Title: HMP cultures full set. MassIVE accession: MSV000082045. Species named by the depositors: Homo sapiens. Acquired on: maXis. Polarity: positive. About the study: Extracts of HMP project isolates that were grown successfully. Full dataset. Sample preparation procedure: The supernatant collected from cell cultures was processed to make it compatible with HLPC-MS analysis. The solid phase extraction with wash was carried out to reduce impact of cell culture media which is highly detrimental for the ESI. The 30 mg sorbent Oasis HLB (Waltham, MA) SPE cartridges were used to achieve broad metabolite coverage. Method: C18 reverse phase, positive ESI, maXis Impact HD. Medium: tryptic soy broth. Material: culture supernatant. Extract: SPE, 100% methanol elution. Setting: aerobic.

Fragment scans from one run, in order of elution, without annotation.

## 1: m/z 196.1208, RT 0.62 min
mass/charge: 85.0847; 120.0799; 121.0817; 124.1123; 129.1040; 147.1264; 162.1054; 165.1053; 172.0526; 196.1186
relative abundance: 15.01; 100.00; 11.38; 8.23; 9.92; 7.75; 9.20; 7.75; 7.99; 8.23

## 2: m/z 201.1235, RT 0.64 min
mass/charge: 86.0962; 87.0997; 114.0906; 126.0923; 153.1020; 155.1176; 156.1033; 173.1281; 183.1113; 201.1250
relative abundance: 51.27; 4.29; 4.97; 7.24; 18.95; 10.10; 7.83; 45.12; 6.82; 100.00

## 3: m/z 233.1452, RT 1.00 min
mass/charge: 82.0480; 84.0818; 110.0709; 166.0617; 178.1327; 190.1209; 196.0918; 220.0979; 223.1745; 224.1599
relative abundance: 13.93; 13.09; 100.00; 43.04; 50.20; 27.00; 16.03; 21.94; 12.24; 24.05

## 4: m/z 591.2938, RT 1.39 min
mass/charge: 110.0708; 129.1005; 178.1363; 185.0911; 223.1458; 251.1546; 332.1472; 333.1519; 361.2036; 591.2933
relative abundance: 20.09; 15.22; 13.04; 7.06; 12.18; 6.95; 43.36; 7.55; 10.96; 100.00

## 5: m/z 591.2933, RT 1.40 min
mass/charge: 110.0707; 138.0692; 178.1318; 223.1540; 240.1355; 251.1538; 332.1437; 424.7189; 582.2850; 591.2930
relative abundance: 21.89; 9.08; 13.00; 26.49; 13.20; 21.23; 53.71; 10.42; 12.72; 100.00

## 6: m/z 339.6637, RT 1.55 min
mass/charge: 86.0947; 130.0481; 147.0771; 190.0609; 217.0722; 227.1014; 235.0824; 244.1299; 304.1011; 322.1157
relative abundance: 19.74; 27.83; 50.15; 43.70; 28.15; 41.26; 100.00; 61.96; 55.03; 65.38

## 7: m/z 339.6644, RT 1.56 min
mass/charge: 84.0443; 130.0515; 147.0769; 189.0767; 190.0602; 217.0728; 235.0828; 244.1311; 304.1048; 322.1169
relative abundance: 16.28; 27.59; 48.73; 16.42; 39.58; 28.27; 100.00; 29.74; 83.30; 52.10

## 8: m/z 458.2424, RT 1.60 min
mass/charge: 110.0709; 136.0769; 197.1306; 203.1017; 217.1181; 244.1292; 261.1237; 262.1269; 360.6881; 361.1897
relative abundance: 16.87; 18.32; 19.18; 32.10; 18.75; 19.86; 43.75; 19.35; 100.00; 29.71

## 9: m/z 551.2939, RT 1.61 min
mass/charge: 110.0698; 174.0949; 185.0907; 213.0885; 249.0991; 266.1302; 408.2236; 421.1825; 436.2418; 551.2872
relative abundance: 100.00; 26.29; 36.16; 47.88; 36.62; 52.10; 28.17; 34.28; 43.19; 80.76

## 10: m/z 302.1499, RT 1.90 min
mass/charge: 84.0419; 86.0979; 116.0748; 130.0633; 157.1336; 185.1252; 188.0721; 205.0979; 231.1707; 302.1517
relative abundance: 8.75; 40.72; 6.90; 10.61; 52.64; 15.65; 9.81; 19.63; 13.00; 100.00

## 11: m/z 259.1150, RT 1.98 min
mass/charge: 86.0959; 110.0696; 130.0457; 155.0383; 166.0172; 183.0393; 183.0845; 186.9546; 251.1435; 259.1151
relative abundance: 21.67; 15.14; 6.53; 6.53; 8.01; 8.91; 6.53; 9.79; 6.53; 100.00

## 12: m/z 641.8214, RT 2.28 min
mass/charge: 110.0699; 166.0607; 217.1184; 269.1078; 314.1707; 315.1745; 397.1628; 485.2390; 533.7665; 641.8223
relative abundance: 12.52; 15.14; 43.82; 28.56; 100.00; 15.23; 19.70; 16.80; 13.45; 58.84

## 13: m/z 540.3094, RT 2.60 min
mass/charge: 86.0963; 141.1021; 155.1174; 183.1498; 200.1395; 211.1451; 215.1395; 216.1420; 228.1341; 417.7409
relative abundance: 25.17; 9.76; 15.59; 15.98; 64.50; 11.61; 100.00; 11.22; 18.29; 9.44

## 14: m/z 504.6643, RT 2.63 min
mass/charge: 86.0751; 136.0419; 197.0795; 198.0761; 213.0340; 215.0865; 226.0622; 229.0983; 230.0560; 339.1163
relative abundance: 14.79; 16.41; 10.14; 9.81; 10.35; 11.98; 21.35; 39.62; 100.00; 10.41

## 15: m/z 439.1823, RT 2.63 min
mass/charge: 86.0749; 116.0415; 183.1034; 211.0915; 212.0938; 229.0988; 324.1483; 326.1269; 327.1353; 439.1838
relative abundance: 48.58; 30.96; 56.88; 100.00; 9.84; 48.19; 37.28; 53.56; 9.57; 72.07

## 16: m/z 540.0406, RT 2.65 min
mass/charge: 86.0537; 141.0313; 155.0406; 183.0583; 200.0403; 211.0390; 215.0319; 216.0340; 228.0210; 308.0428
relative abundance: 20.90; 8.09; 11.18; 11.53; 58.79; 10.37; 100.00; 13.40; 14.07; 7.85

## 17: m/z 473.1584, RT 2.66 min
mass/charge: 120.0500; 183.1030; 217.0785; 218.0815; 229.0975; 230.1004; 245.0676; 246.0705; 376.1298; 473.1584
relative abundance: 5.22; 2.26; 16.58; 2.11; 100.00; 12.51; 11.88; 2.38; 6.76; 9.56

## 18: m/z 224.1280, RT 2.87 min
mass/charge: 107.0724; 110.0565; 112.0715; 129.0675; 163.0977; 168.0641; 178.1156; 178.1313; 196.1339; 224.1297
relative abundance: 9.03; 12.65; 9.03; 7.45; 7.22; 9.93; 8.35; 11.06; 13.77; 100.00

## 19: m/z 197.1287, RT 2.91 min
mass/charge: 110.0837; 127.0846; 132.0783; 153.1133; 154.0573; 164.0403; 169.1338; 197.1298
relative abundance: 6.07; 6.39; 6.71; 8.62; 8.62; 8.95; 12.14; 100.00

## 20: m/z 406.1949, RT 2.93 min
mass/charge: 120.0837; 127.0422; 149.0685; 178.0866; 277.1975; 307.1281; 308.1326; 337.1405; 375.1673; 406.1974
relative abundance: 4.05; 4.32; 4.32; 4.60; 4.46; 19.86; 8.38; 4.32; 5.27; 100.00

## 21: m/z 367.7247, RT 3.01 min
mass/charge: 147.0767; 154.1225; 182.1207; 227.1025; 232.1684; 244.1293; 245.1357; 267.2022; 295.2016; 296.2065
relative abundance: 31.96; 100.00; 29.61; 22.46; 21.30; 62.74; 17.64; 20.63; 61.23; 16.64

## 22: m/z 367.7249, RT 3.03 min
mass/charge: 112.1145; 154.1208; 169.1245; 184.1410; 192.0965; 225.1862; 267.2109; 295.1979; 296.2087; 366.1664
relative abundance: 15.32; 100.00; 15.32; 12.26; 12.65; 10.73; 17.24; 42.14; 12.65; 10.35

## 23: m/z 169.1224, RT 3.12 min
mass/charge: 102.9720; 113.0509; 120.0854; 123.0382; 124.1153; 141.1334; 150.9877; 151.1309; 158.0105; 169.1240
relative abundance: 10.50; 14.28; 13.02; 9.66; 10.93; 15.97; 12.18; 13.87; 9.24; 100.00

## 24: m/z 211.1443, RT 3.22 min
mass/charge: 86.0945; 88.1023; 97.9911; 114.0946; 126.9838; 138.1257; 167.9869; 180.0748; 183.1486; 211.1461
relative abundance: 23.84; 5.90; 6.92; 9.23; 6.15; 11.79; 8.97; 7.43; 16.92; 100.00

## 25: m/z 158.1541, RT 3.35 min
mass/charge: 74.9287; 107.0001; 116.9676; 117.0533; 123.0173; 125.0317; 130.0652; 158.1509
relative abundance: 12.98; 9.92; 7.25; 4.96; 11.07; 8.01; 6.87; 100.00

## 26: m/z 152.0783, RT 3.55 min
mass/charge: 102.0460; 108.0404; 110.0404; 129.0641; 132.0637; 133.0580; 134.9442; 138.0705; 148.9826; 150.0789
relative abundance: 24.00; 15.50; 18.51; 100.00; 15.00; 16.00; 22.50; 14.00; 16.00; 16.00

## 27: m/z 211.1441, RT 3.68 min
mass/charge: 87.1003; 98.0619; 99.0863; 126.0665; 130.9990; 147.9685; 154.0759; 183.1552; 194.1154; 211.1457
relative abundance: 7.80; 21.51; 4.97; 8.28; 6.15; 5.91; 13.71; 6.15; 4.97; 100.00

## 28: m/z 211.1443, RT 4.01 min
mass/charge: 98.0593; 114.0928; 125.9847; 152.9408; 168.0017; 170.0797; 176.9710; 183.1433; 183.1650; 211.1458
relative abundance: 9.81; 9.64; 5.15; 3.86; 3.54; 3.54; 5.63; 12.06; 3.86; 100.00

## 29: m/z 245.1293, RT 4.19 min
mass/charge: 98.0586; 111.1150; 120.0816; 154.0729; 198.0764; 203.0459; 205.0358; 217.1301; 237.1193; 245.1304
relative abundance: 13.21; 12.26; 45.29; 10.38; 8.96; 11.32; 11.32; 14.15; 18.87; 100.00

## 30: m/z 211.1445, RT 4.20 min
mass/charge: 86.0976; 98.0582; 98.9775; 138.1263; 163.1256; 167.0773; 188.0230; 194.1149; 195.1749; 211.1466
relative abundance: 16.28; 11.88; 8.27; 6.72; 5.94; 7.23; 8.27; 6.72; 5.94; 100.00
